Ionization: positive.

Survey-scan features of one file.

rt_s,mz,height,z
42,410.898,1.1e2,-
43,223.979,5.8e2,-
43,182.958,4.9e2,-
43,640.830,4.3e2,-
43,112.008,3.9e2,-
43,638.831,3.7e2,-
43,639.834,3.4e2,-
43,641.825,3.1e2,-
43,382.904,2.8e2,-
43,225.979,2.7e2,-
43,254.932,2.5e2,1
43,184.957,2.0e2,-
43,671.781,2.0e2,1
43,183.959,1.9e2,-
43,201.972,1.3e2,-
43,643.808,1.3e2,-
43,644.809,9.5e1,-
43,112.971,9.4e1,-
43,214.909,8.9e1,-
43,612.841,8.9e1,-
43,110.002,8.1e2,-
43,200.967,3.6e2,-
43,213.909,2.8e2,-
43,642.823,2.3e2,-
43,140.962,2.3e2,-
43,224.985,2.2e2,-
43,413.860,2.1e2,-
43,669.784,2.0e2,-
43,384.904,2.0e2,-
43,268.937,1.9e2,-
43,670.782,1.7e2,-
43,202.966,1.2e2,-
43,201.967,1.2e2,-
43,270.934,9.3e1,-
43,524.863,9.2e1,-
43,526.864,8.8e1,-
43,527.848,8.6e1,-
43,269.938,8.4e1,-
44,111.011,3.7e2,-
44,114.991,1.7e2,-
44,128.022,1.4e2,-
44,151.036,1.3e2,-
46,544.687,3.6e2,-
46,526.717,3.4e2,-
47,542.689,6.5e2,-
47,458.737,5.4e2,-
47,274.864,3.4e2,-
47,190.909,1.3e2,-
47,374.788,1.1e2,-
47,358.813,1.0e2,-
47,718.549,2.1e2,-
47,800.503,1.8e2,-
47,802.500,1.6e2,-
47,876.451,1.1e2,-
47,1044.348,8.8e1,-
48,290.832,2.5e3,-
48,206.875,1.5e3,-
48,122.924,1.0e3,-
48,292.832,8.5e2,-
48,208.879,4.8e2,-
48,632.600,3.5e2,-
48,460.736,2.1e2,-
48,124.925,2.1e2,-
48,790.490,1.6e2,-
48,622.589,1.2e2,-
48,294.831,1.1e2,-
49,208.966,1.1e3,-
49,112.899,4.4e2,-
49,114.897,2.1e2,-
49,175.114,4.2e2,-
50,104.103,6.7e2,-
50,185.028,4.5e2,-
50,171.015,2.9e2,-
50,222.023,1.7e2,-
50,484.671,1.1e2,-
50,105.115,1.0e2,-
50,204.862,9.5e1,-
50,348.755,1.4e2,-
50,296.050,1.3e2,-
51,258.099,2.1e2,-
51,148.056,6.0e2,-
51,102.059,1.5e2,-
52,147.076,2.6e2,-
52,215.012,2.1e2,-
52,104.074,1.4e2,-
53,455.082,1.1e3,1
53,197.003,8.0e1,-
55,148.060,3.2e2,-
55,247.037,1.0e2,-
55,116.070,4.5e2,-
55,293.050,4.1e2,-
55,276.105,3.0e2,-
55,489.154,1.6e2,-
55,1047.192,9.6e1,-
56,348.047,1.0e3,-
56,543.088,8.8e2,1
56,335.045,4.4e2,-
56,127.041,2.1e2,-
56,343.105,2.0e2,-
56,123.058,1.4e2,-
56,145.051,1.3e2,-
56,667.116,9.2e1,-
56,161.091,9.1e1,-
56,666.131,9.1e1,-
56,163.059,8.6e1,-
56,289.081,8.6e1,-
56,381.038,3.4e3,-
56,382.053,1.1e3,-
56,383.054,8.9e2,-
56,365.081,6.0e2,1
56,325.095,3.4e2,-
56,490.145,3.0e2,-
56,484.085,1.9e2,-
56,1065.209,1.7e2,-
56,707.151,1.4e2,-
56,476.131,1.4e2,-
56,724.138,1.4e2,1
56,738.091,1.0e2,1
57,263.003,5.3e2,1
57,643.112,1.7e2,-
57,613.112,1.5e2,1
57,247.033,1.2e2,-
57,460.171,2.9e2,-
57,277.019,1.9e2,-
57,229.145,1.2e2,-
57,797.060,9.0e1,-
58,859.044,1.3e2,-
58,185.005,8.4e1,-
58,118.088,3.2e2,1
58,516.967,2.0e2,-
59,280.936,1.0e2,-
59,623.016,8.5e1,-
79,118.087,2.8e2,-
80,348.046,1.0e3,1
80,146.091,1.1e2,-
80,130.087,8.1e1,-
81,185.002,1.3e2,-
85,150.057,1.4e2,-
86,133.032,9.0e1,-
89,242.982,2.0e2,-
90,169.011,1.8e2,-
91,437.943,1.7e2,-
91,139.002,1.9e2,1
91,129.020,1.9e2,1
91,438.954,1.5e2,-
91,408.993,8.7e1,-
92,337.070,1.6e2,-
108,123.045,4.0e2,-
109,643.118,3.4e2,1
109,322.067,4.1e2,-
109,322.573,1.3e2,1
109,330.043,9.9e1,1
109,514.092,9.7e1,-
109,644.130,8.5e1,-
110,332.115,2.8e2,1
111,113.037,8.6e1,-
112,229.147,1.2e2,-
113,166.057,8.0e1,-
113,182.074,6.9e2,1
113,613.110,6.0e2,1
113,165.050,5.0e2,-
113,307.063,4.7e2,2
113,136.075,2.6e2,1
113,484.081,1.6e2,1
113,101.027,1.3e2,-
113,183.082,1.1e2,-
113,308.065,1.0e2,-
113,147.045,1.0e2,-
113,355.055,9.1e1,-
113,241.146,8.1e1,-
118,132.099,5.5e2,-
118,348.050,3.2e2,1
119,269.096,4.2e2,-
119,136.062,3.5e2,-
123,132.095,6.8e2,-
123,133.107,1.1e2,-
123,152.057,8.8e1,-
127,334.143,9.2e1,-
130,229.148,1.6e2,-
131,261.138,1.1e2,-
133,158.961,7.9e1,-
144,217.147,8.4e1,-
153,167.087,2.8e2,-
153,121.086,2.2e2,-
153,131.051,1.3e2,-
159,203.136,1.0e2,-
160,281.137,1.9e2,1
162,220.108,5.3e2,1
164,219.127,2.5e2,-
166,404.129,9.5e1,-
167,219.043,1.1e2,-
171,233.143,1.2e2,-
175,474.136,8.5e2,1
182,298.084,8.4e1,-
183,501.089,2.3e2,1
185,231.161,9.2e1,-
186,235.137,1.6e2,-
186,229.149,8.7e1,-
188,448.161,1.1e3,1
192,205.089,5.8e2,-
